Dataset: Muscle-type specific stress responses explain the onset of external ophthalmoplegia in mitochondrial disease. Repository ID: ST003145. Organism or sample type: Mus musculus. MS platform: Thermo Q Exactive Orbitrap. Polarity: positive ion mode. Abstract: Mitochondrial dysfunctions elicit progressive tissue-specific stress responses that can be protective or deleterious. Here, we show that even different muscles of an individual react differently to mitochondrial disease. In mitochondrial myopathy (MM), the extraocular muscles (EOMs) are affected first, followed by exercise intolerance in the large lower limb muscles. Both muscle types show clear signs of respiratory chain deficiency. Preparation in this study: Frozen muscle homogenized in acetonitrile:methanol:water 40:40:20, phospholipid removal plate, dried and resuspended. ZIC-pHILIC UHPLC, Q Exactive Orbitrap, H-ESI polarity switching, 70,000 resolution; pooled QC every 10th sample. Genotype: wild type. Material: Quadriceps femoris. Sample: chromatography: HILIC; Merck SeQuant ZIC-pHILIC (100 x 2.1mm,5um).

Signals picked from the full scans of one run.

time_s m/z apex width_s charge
460 220.118 2.8e5 16 -
460 180.087 2.5e5 14 -
460 80.954 1.7e5 64 -
460 123.040 1.3e5 69 -
460 208.133 1.0e5 23 -
461 225.116 4.0e5 20 -
461 282.840 2.4e5 35 -
461 189.041 1.2e5 13 -
463 82.053 1.4e6 4 -
463 188.092 2.2e5 18 -
463 339.213 1.1e5 13 -
465 188.038 1.9e6 12 -
465 99.080 1.8e6 16 1
465 114.066 1.8e6 11 -
465 117.104 2.4e5 16 -
465 118.111 1.3e5 18 -
465 116.139 1.3e5 12 -
465 384.214 1.0e5 33 -
466 225.994 8.2e5 13 -
466 284.134 6.4e5 12 1
466 116.103 4.4e5 15 -
466 116.113 1.7e5 14 -
466 263.072 1.5e5 23 -
466 305.063 1.2e5 9 -
466 116.074 1.2e5 13 -
466 175.071 1.1e5 11 -
466 130.061 9.3e4 14 -
467 177.087 6.3e5 19 1
467 222.149 1.6e5 20 -
467 337.187 1.1e5 33 -
467 116.141 1.1e5 18 -
468 236.099 3.5e5 38 -
468 295.129 1.6e5 12 -
468 359.193 1.2e5 11 -
468 130.050 9.1e4 71 -
470 266.075 5.4e5 12 1
470 188.128 5.0e5 13 -
470 116.112 3.5e5 11 -
470 304.031 2.7e5 12 -
470 246.079 1.5e5 12 -
470 268.907 1.4e5 14 -
470 149.100 1.3e5 11 -
470 358.270 1.0e5 18 -
470 252.998 9.6e4 16 -
471 487.179 8.2e5 8 1
471 367.144 7.0e5 14 1
471 266.908 6.9e5 13 -
471 320.005 4.6e5 13 -
471 300.192 4.1e5 22 1
471 229.167 4.1e5 39 -
471 153.041 3.4e5 14 -
471 455.180 1.5e5 11 -
471 115.070 1.1e5 66 -
471 357.152 1.0e5 11 -
471 322.187 9.9e4 9 -
472 173.092 2.1e6 13 1
472 82.053 1.5e6 19 -
472 61.040 1.0e6 67 -
472 134.118 9.8e5 16 1
472 228.953 7.4e5 11 1
472 178.107 5.3e5 11 -
472 229.145 5.1e5 39 -
472 127.050 4.8e5 11 -
472 225.132 3.9e5 34 -
472 212.979 3.8e5 11 -
472 250.934 3.2e5 12 -
472 190.997 3.0e5 14 -
472 265.138 2.2e5 16 -
472 189.124 2.0e5 12 -
472 228.069 1.6e5 13 -
472 230.922 1.4e5 13 -
472 493.136 1.1e5 12 -
472 205.101 1.1e5 9 -
472 172.037 9.3e4 11 -
473 148.097 1.4e6 14 -
473 105.074 6.3e5 13 1
473 200.103 1.7e5 18 -
473 139.073 1.1e5 12 -
474 155.010 3.2e5 11 -
474 86.909 2.1e5 49 -
474 74.024 1.6e5 13 -
474 201.087 1.0e5 16 -
475 96.928 1.4e6 15 -
475 215.139 2.1e5 14 -
475 104.107 1.7e5 11 -
475 232.938 9.4e4 9 -
477 218.114 6.6e5 15 -
477 84.911 6.1e5 66 -
477 157.026 1.4e5 8 -
477 104.074 1.3e5 11 -
477 211.119 1.1e5 23 -
477 229.249 1.1e5 69 -
478 285.156 5.3e5 12 1
478 204.087 1.8e5 19 -
479 281.153 3.7e5 11 1
479 143.082 3.2e5 12 -
479 212.103 1.6e5 23 -
479 119.083 1.4e5 6 -
479 256.070 1.4e5 13 -
479 302.980 1.1e5 12 -
